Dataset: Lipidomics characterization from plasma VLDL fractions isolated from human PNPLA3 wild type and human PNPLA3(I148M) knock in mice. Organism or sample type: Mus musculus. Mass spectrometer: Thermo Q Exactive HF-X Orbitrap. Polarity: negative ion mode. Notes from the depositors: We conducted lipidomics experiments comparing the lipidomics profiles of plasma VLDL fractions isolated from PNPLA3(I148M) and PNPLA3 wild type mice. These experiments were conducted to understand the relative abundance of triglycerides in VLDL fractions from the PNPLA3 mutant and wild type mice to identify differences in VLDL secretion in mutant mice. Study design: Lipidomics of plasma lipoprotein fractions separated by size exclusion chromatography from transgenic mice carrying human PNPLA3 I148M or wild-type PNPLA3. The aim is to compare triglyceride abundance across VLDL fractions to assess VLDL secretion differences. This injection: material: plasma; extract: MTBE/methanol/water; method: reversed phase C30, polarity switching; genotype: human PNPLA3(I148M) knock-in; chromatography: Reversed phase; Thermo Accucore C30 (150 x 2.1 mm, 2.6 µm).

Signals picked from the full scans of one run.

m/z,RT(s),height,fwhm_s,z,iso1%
311.1690,999,1.1e5,25,-,-
250.1592,999,1.0e5,47,-,-
232.9319,999,8.5e4,12,-,-
273.1203,999,7.9e4,10,-,-
357.1528,999,7.8e4,18,-,-
443.1512,1001,1.0e5,24,-,-
719.5866,1001,5.6e4,7,-,-
552.9430,1002,6.1e4,9,-,-
341.1084,1003,6.1e4,11,-,-
212.9878,1004,6.1e4,4,-,-
499.4356,1005,9.2e4,54,-,-
642.8066,1005,6.9e4,8,-,-
372.1270,1006,9.0e4,23,-,-
400.1086,1006,6.4e4,7,-,-
658.8189,1006,6.0e4,9,-,-
814.6015,1007,1.1e5,32,-,-
250.1591,1007,1.0e5,33,-,-
219.0984,1007,8.8e4,4,-,-
500.9068,1008,7.4e4,6,-,-
313.0467,1008,7.3e4,19,-,-
555.4985,1008,6.2e4,8,-,-
356.9012,1008,1.3e5,15,-,-
731.6223,1008,8.6e4,26,-,-
550.8800,1008,7.6e4,18,-,-
534.9317,1008,5.9e4,6,-,-
374.9069,1008,5.3e4,11,-,-
582.9091,1009,8.8e4,19,-,-
329.1584,1009,8.3e4,33,-,-
523.5097,1009,6.1e4,11,-,-
514.8937,1010,1.4e5,25,-,-
306.9194,1010,8.3e4,32,-,-
224.8110,1011,1.2e5,5,-,-
455.1516,1011,8.0e4,50,-,-
446.9062,1012,1.5e5,38,-,-
230.0975,1013,7.1e4,30,-,-
640.8100,1013,6.4e4,5,-,-
301.1152,1014,1.1e5,70,-,-
278.1109,1014,8.1e4,20,-,-
257.9393,1015,2.0e5,79,-,-
287.0694,1015,9.7e4,92,-,-
317.9652,1015,6.0e4,11,-,-
293.1027,1015,5.4e4,6,-,-
248.9326,1016,7.9e4,8,-,-
249.2141,1017,8.3e4,19,-,-
484.9551,1017,6.9e4,11,-,-
736.5862,1017,6.1e4,13,-,-
228.9053,1018,8.8e4,26,-,-
482.9575,1018,7.8e4,23,-,-
656.8860,1018,4.9e4,8,-,-
369.1030,1019,9.7e4,31,-,-
709.6475,1019,9.4e4,41,-,-
719.5861,1019,8.9e4,23,-,-
762.6019,1019,6.2e4,5,-,-
224.8121,1020,1.5e5,24,-,-
285.9672,1020,7.8e4,8,-,-
439.8889,1020,7.4e4,14,-,-
244.1067,1021,5.7e4,8,-,-
346.9972,1023,8.8e4,48,-,-
238.0078,1023,8.6e4,23,-,-
857.6755,1023,1.3e5,9,-,-
551.5412,1023,8.8e4,8,-,-
248.7294,1026,1.2e5,34,-,-
239.9028,1026,5.7e4,6,-,-
555.4978,1027,7.6e4,18,-,-
266.9104,1027,6.4e4,5,-,-
703.5913,1028,1.0e5,7,-,-
427.1562,1028,8.2e4,20,-,-
225.8969,1028,6.6e4,7,-,-
356.9012,1029,1.4e5,10,-,-
640.8094,1029,5.1e4,11,-,-
731.6213,1030,7.5e4,17,-,-
540.8576,1030,7.2e4,12,-,-
690.9557,1030,6.6e4,7,-,-
203.0205,1030,1.0e5,76,-,-
372.1269,1030,7.0e4,7,-,-
634.8811,1030,6.0e4,14,-,-
701.5847,1031,9.5e4,39,-,-
288.9362,1031,8.1e4,4,-,-
273.1204,1031,7.2e4,10,-,-
652.8282,1032,8.8e4,4,-,-
208.0725,1032,8.2e4,38,-,-
209.1542,1032,7.1e4,8,-,-
244.1066,1032,6.4e4,11,-,-
582.9088,1032,5.9e4,11,-,-
358.0865,1033,7.7e4,12,-,-
656.8228,1034,1.1e5,51,-,-
762.6028,1034,7.2e4,17,-,-
471.9424,1034,5.8e4,7,-,-
467.4473,1035,1.9e5,115,-,-
568.8925,1035,9.6e4,18,-,-
537.5254,1035,7.3e4,16,-,-
313.0468,1035,6.8e4,6,-,-
357.1529,1035,6.3e4,17,-,-
247.7957,1036,7.9e4,34,-,-
482.4665,1036,6.4e4,5,-,-
232.9318,1037,8.5e4,33,-,-
539.5048,1037,7.7e4,18,-,-
355.0870,1038,1.1e5,113,-,-
249.1197,1038,9.5e4,52,-,-
304.9142,1038,7.7e4,8,-,-
285.9091,1038,9.2e4,15,-,-
497.4584,1038,6.4e4,10,-,-
500.9060,1038,6.0e4,11,-,-
300.0814,1039,9.8e4,12,-,-
427.9714,1039,9.6e4,23,-,-
317.9655,1039,8.5e4,14,-,-
239.9027,1039,7.0e4,6,-,-
200.9190,1040,1.5e5,219,-,-
443.1513,1040,1.1e5,49,-,-
507.2070,1040,9.8e4,13,-,-
262.9896,1040,9.1e4,13,-,-
467.9478,1040,6.6e4,9,-,-
237.0756,1041,1.1e5,100,-,-
540.8582,1041,7.8e4,8,-,-
219.0983,1042,7.7e4,26,-,-
582.9088,1043,7.6e4,9,-,-
399.9601,1043,7.0e4,18,-,-
224.8151,1044,1.7e5,30,-,-
357.1529,1045,7.8e4,6,-,-
482.9574,1045,7.2e4,9,-,-
238.9319,1045,7.1e4,14,-,-
372.1266,1045,6.9e4,10,-,-
362.9413,1045,9.5e4,67,-,-
273.1206,1045,8.8e4,13,-,-
414.1246,1045,8.5e4,48,-,-
294.9536,1046,1.3e5,24,-,-
814.6014,1046,1.1e5,50,-,-
413.0905,1046,8.2e4,34,-,-
550.9441,1047,7.1e4,13,-,-
735.5817,1048,1.2e5,42,-,-
640.8101,1048,8.4e4,15,-,-
313.0465,1048,8.0e4,17,-,-
840.9471,1048,7.2e4,8,-,-
301.5258,1048,7.0e4,13,-,-
421.9424,1048,6.4e4,11,-,-
244.1067,1048,5.4e4,6,-,-
230.0976,1049,6.9e4,28,-,-
481.4631,1050,2.0e5,109,-,-
709.6473,1050,1.1e5,45,-,-
249.1168,1051,1.1e5,86,-,-
262.9895,1051,9.9e4,67,-,-
334.0262,1051,6.0e4,8,-,-
637.5898,1052,6.3e4,4,-,-
209.9262,1052,4.2e4,7,-,-
224.8110,1053,1.5e5,6,-,-
238.0077,1053,8.7e4,37,-,-
344.0907,1053,7.5e4,11,-,-
705.5777,1053,7.1e4,5,-,-
257.1254,1053,4.9e4,10,-,-
290.1194,1055,1.4e5,115,-,-
624.8599,1056,7.2e4,20,-,-
466.9450,1056,6.3e4,10,-,-
209.1542,1057,9.2e4,30,-,-
762.6023,1057,9.0e4,12,-,-
212.9106,1058,1.2e5,31,-,-
467.9479,1058,7.7e4,14,-,-
227.9668,1058,5.3e4,8,-,-
356.9011,1059,1.5e5,21,-,-
317.9657,1059,1.2e5,18,-,-
396.8912,1060,7.6e4,11,-,-
528.4705,1060,6.4e4,7,-,-
731.6221,1061,8.4e4,14,-,-
241.0946,1061,6.4e4,12,-,-
372.1270,1061,8.9e4,19,-,-
983.8404,1061,8.6e4,5,-,-
367.9067,1061,5.6e4,6,-,-
258.9163,1063,1.2e5,5,-,-
278.1109,1063,9.8e4,56,-,-
250.1593,1064,1.1e5,28,-,-
249.2140,1064,9.0e4,28,-,-
758.9429,1064,8.9e4,7,-,-
264.9343,1064,7.4e4,18,-,-
540.8577,1065,8.0e4,8,-,-
920.9518,1065,6.7e4,5,-,-
583.5301,1065,6.7e4,14,-,-
248.7294,1066,1.3e5,30,-,-
248.8297,1066,1.2e5,119,-,-
735.5821,1066,1.1e5,5,-,-
232.9319,1066,1.0e5,18,-,-
247.7955,1066,8.5e4,15,-,-
482.9578,1066,8.0e4,12,-,-
300.0815,1066,7.4e4,18,-,-
550.9447,1066,7.2e4,21,-,-
560.8764,1067,1.4e5,12,-,-
468.9418,1067,1.3e5,25,-,-
266.9104,1067,7.1e4,18,-,-
411.3850,1067,7.0e4,8,-,-
568.8928,1067,6.4e4,6,-,-
362.8759,1068,1.3e5,29,-,-
413.0904,1068,8.6e4,10,-,-
230.0412,1068,8.6e4,105,-,-
640.8101,1068,6.0e4,11,-,-
273.1204,1069,8.4e4,9,-,-
652.8288,1069,7.6e4,25,-,-
528.4697,1069,5.4e4,6,-,-
306.9193,1070,8.8e4,32,-,-
249.1162,1070,9.2e4,21,-,-
231.1101,1071,9.0e4,55,-,-
538.9264,1071,8.9e4,27,-,-
582.9083,1072,7.5e4,15,-,-
292.0902,1072,6.3e4,8,-,-
428.1015,1072,6.2e4,7,-,-
228.9639,1072,5.7e4,8,-,-
840.9455,1074,9.6e4,24,-,-
362.9417,1074,7.2e4,8,-,-
540.8574,1074,6.5e4,8,-,-
301.5276,1074,6.4e4,13,-,-
536.9291,1075,1.1e5,36,-,-
285.9091,1075,9.9e4,34,-,-
511.4736,1076,1.3e5,74,-,-
690.9555,1076,9.2e4,30,-,-
640.8101,1076,7.9e4,4,-,-
550.8803,1076,7.7e4,40,-,-
208.0724,1076,7.3e4,21,-,-
484.9550,1077,7.8e4,17,-,-
920.9526,1077,7.2e4,11,-,-
228.9812,1078,5.9e4,5,-,-
248.8265,1078,9.7e4,18,-,-
369.1030,1078,9.5e4,39,-,-
245.9889,1078,9.1e4,6,-,-
991.9014,1079,9.6e4,4,-,-
1079.8593,1079,9.0e4,4,-,-
658.8202,1079,7.1e4,9,-,-
301.5246,1079,5.8e4,8,-,-
348.8699,1080,1.2e5,10,-,-
399.9599,1080,1.1e5,12,-,-
762.6023,1080,9.2e4,12,-,-
371.1683,1080,6.4e4,6,-,-
482.9577,1081,7.1e4,8,-,-
568.8931,1082,8.5e4,11,-,-
249.2142,1082,7.8e4,18,-,-
304.9143,1082,6.8e4,11,-,-
770.9612,1083,1.2e5,63,-,-
413.0906,1083,1.1e5,23,-,-
228.9052,1083,8.2e4,9,-,-
372.1270,1083,6.8e4,12,-,-
224.8163,1084,1.3e5,5,-,-
552.8770,1085,1.3e5,42,-,-
554.8736,1085,9.6e4,26,-,-
551.5411,1085,7.3e4,5,-,-
208.0726,1086,9.4e4,17,-,-
313.0466,1086,8.4e4,18,-,-
510.4976,1086,5.8e4,11,-,-
455.1515,1087,9.0e4,33,-,-
583.5300,1087,8.3e4,11,-,-
482.4665,1087,8.3e4,27,-,-
386.1297,1087,7.2e4,18,-,-
241.0947,1087,7.1e4,33,-,-
496.4829,1087,6.2e4,17,-,-
248.9369,1088,1.3e5,14,-,-
248.7295,1089,1.1e5,17,-,-
229.0500,1089,1.1e5,8,-,-
236.1056,1089,6.7e4,7,-,-
227.9667,1089,5.2e4,9,-,-
249.0095,1090,1.4e5,15,-,-
528.4688,1090,7.7e4,4,-,-
273.1203,1090,7.5e4,16,-,-
249.1189,1091,1.3e5,21,-,-
250.1594,1091,8.9e4,10,-,-
798.6066,1091,8.6e4,18,-,-
315.1423,1091,5.4e4,6,-,-
219.0983,1092,9.1e4,40,-,-
247.7956,1092,9.0e4,10,-,-
568.8927,1093,8.3e4,7,-,-
358.0867,1093,8.0e4,36,-,-
224.8122,1093,1.5e5,28,-,-
731.6225,1093,1.0e5,47,-,-
485.1618,1093,6.8e4,9,-,-
372.1275,1094,9.7e4,4,-,-
346.9973,1094,9.7e4,15,-,-
287.0694,1094,8.5e4,24,-,-
567.5369,1094,7.5e4,8,-,-
472.9127,1095,5.4e4,8,-,-
315.0823,1097,8.7e4,18,-,-
285.9673,1097,8.7e4,17,-,-
772.9578,1097,7.0e4,9,-,-
300.0817,1098,9.3e4,26,-,-
230.0975,1099,9.7e4,36,-,-
356.9012,1099,8.9e4,7,-,-
583.5301,1099,8.5e4,4,-,-
209.1543,1100,1.0e5,17,-,-
317.9655,1100,9.5e4,39,-,-
386.1303,1100,9.0e4,4,-,-
231.1101,1100,9.6e4,20,-,-
287.0695,1100,7.4e4,6,-,-
399.9602,1100,7.2e4,18,-,-
793.6306,1100,6.7e4,5,-,-
483.4426,1102,1.1e5,71,-,-
840.9460,1102,9.6e4,14,-,-
536.8638,1102,8.4e4,4,-,-
582.8815,1102,6.6e4,20,-,-
248.7292,1103,9.6e4,7,-,-
656.8229,1103,9.0e4,47,-,-
565.5563,1103,6.2e4,8,-,-
306.9193,1104,1.1e5,22,-,-
207.9308,1104,9.2e4,5,-,-
245.9890,1104,5.3e4,5,-,-
329.1584,1105,1.1e5,66,-,-
209.9265,1105,7.5e4,10,-,-
427.1565,1105,5.9e4,10,-,-
758.9420,1106,7.1e4,10,-,-
414.1245,1107,8.7e4,56,-,-
279.0098,1107,8.3e4,8,-,-
920.9510,1107,8.1e4,10,-,-
249.1175,1108,1.1e5,8,-,-
762.6024,1108,8.1e4,45,-,-
236.1056,1108,6.0e4,10,-,-
701.5847,1109,9.4e4,81,-,-
356.9012,1109,7.5e4,9,-,-
238.9319,1109,7.2e4,5,-,-
225.8970,1110,6.8e4,15,-,-
1079.8582,1111,1.6e5,5,1,87
991.9027,1111,1.2e5,10,1,85
510.4971,1111,7.0e4,12,-,-
539.5050,1112,1.2e5,86,-,-
1001.8423,1112,9.6e4,5,-,-
743.5953,1112,9.0e4,10,-,-
457.1668,1112,7.4e4,4,-,-
224.8119,1113,1.6e5,12,-,-
230.0974,1113,1.0e5,47,-,-
455.4111,1113,6.9e4,25,-,-
231.0484,1114,1.0e5,79,-,-
287.0696,1114,9.4e4,9,-,-
482.9575,1114,8.3e4,7,-,-
292.0903,1114,8.1e4,11,-,-
439.8891,1114,7.1e4,14,-,-
611.5614,1114,5.8e4,5,-,-
213.0991,1114,5.5e4,7,-,-
232.9319,1115,9.9e4,31,-,-
264.9343,1115,8.5e4,22,-,-
278.1109,1115,8.3e4,9,-,-
554.8739,1115,8.3e4,29,-,-
313.0465,1115,7.9e4,5,-,-
229.1084,1115,6.0e4,13,-,-
719.5871,1115,8.4e4,19,-,-
565.5573,1115,7.8e4,4,-,-
276.1039,1115,6.5e4,8,-,-
514.8937,1116,1.3e5,21,-,-
540.8580,1116,9.9e4,12,-,-
285.9092,1116,8.0e4,24,-,-
219.0984,1116,7.7e4,11,-,-
250.9640,1118,7.8e4,11,-,-
582.8810,1119,7.4e4,8,-,-
772.9577,1119,6.1e4,8,-,-
314.1092,1119,5.9e4,20,-,-
709.6471,1120,1.0e5,32,-,-
484.9548,1120,9.2e4,20,-,-
758.9424,1120,6.9e4,6,-,-
495.4789,1121,1.9e5,42,1,41
249.2139,1121,9.8e4,22,-,-
386.1297,1121,7.8e4,12,-,-
248.7295,1122,1.2e5,31,-,-
249.1197,1122,9.5e4,6,-,-
273.1206,1122,9.1e4,27,-,-
611.5612,1122,7.1e4,16,-,-
814.6013,1123,1.4e5,36,-,-
735.5820,1123,1.2e5,70,-,-
654.8254,1123,9.5e4,24,-,-
538.9262,1124,1.0e5,51,-,-
371.1685,1124,7.6e4,11,-,-
556.5011,1124,7.5e4,15,-,-
427.1562,1125,8.2e4,5,-,-
262.9894,1125,8.0e4,5,-,-
375.1641,1125,7.2e4,9,-,-
229.0510,1125,7.0e4,4,-,-
513.4522,1125,6.3e4,5,-,-
550.8802,1126,1.0e5,28,-,-
467.9479,1126,9.1e4,13,-,-
334.0264,1126,7.3e4,8,-,-
425.4002,1126,7.0e4,5,-,-
482.9572,1126,6.4e4,14,-,-
224.8110,1127,1.5e5,10,-,-
249.1177,1127,1.1e5,18,-,-
384.0834,1127,7.1e4,11,-,-
362.9414,1128,1.1e5,73,-,-
510.4986,1128,8.0e4,5,-,-
427.9714,1129,8.6e4,54,-,-
241.0946,1129,6.8e4,12,-,-
367.9074,1129,5.8e4,8,-,-
496.4825,1129,7.4e4,35,-,-
610.8425,1129,7.1e4,5,-,-
411.3852,1129,6.0e4,7,-,-
346.9974,1129,6.0e4,14,-,-
385.9392,1130,8.5e4,18,-,-
212.9874,1130,6.2e4,11,-,-
656.8861,1131,8.4e4,13,-,-
219.0983,1131,8.0e4,16,-,-
579.5726,1131,7.4e4,8,-,-
500.4398,1131,6.8e4,11,-,-
439.8890,1131,6.5e4,7,-,-
262.1236,1132,6.6e4,9,-,-
536.9293,1133,1.3e5,11,-,-
840.9463,1133,9.9e4,22,-,-
225.8969,1133,9.1e4,19,-,-
228.9054,1133,8.9e4,9,-,-
536.8637,1133,8.3e4,28,-,-
301.5252,1133,6.8e4,5,-,-
248.8294,1135,1.1e5,25,-,-
483.4426,1135,9.8e4,19,-,-
758.9424,1135,7.5e4,16,-,-
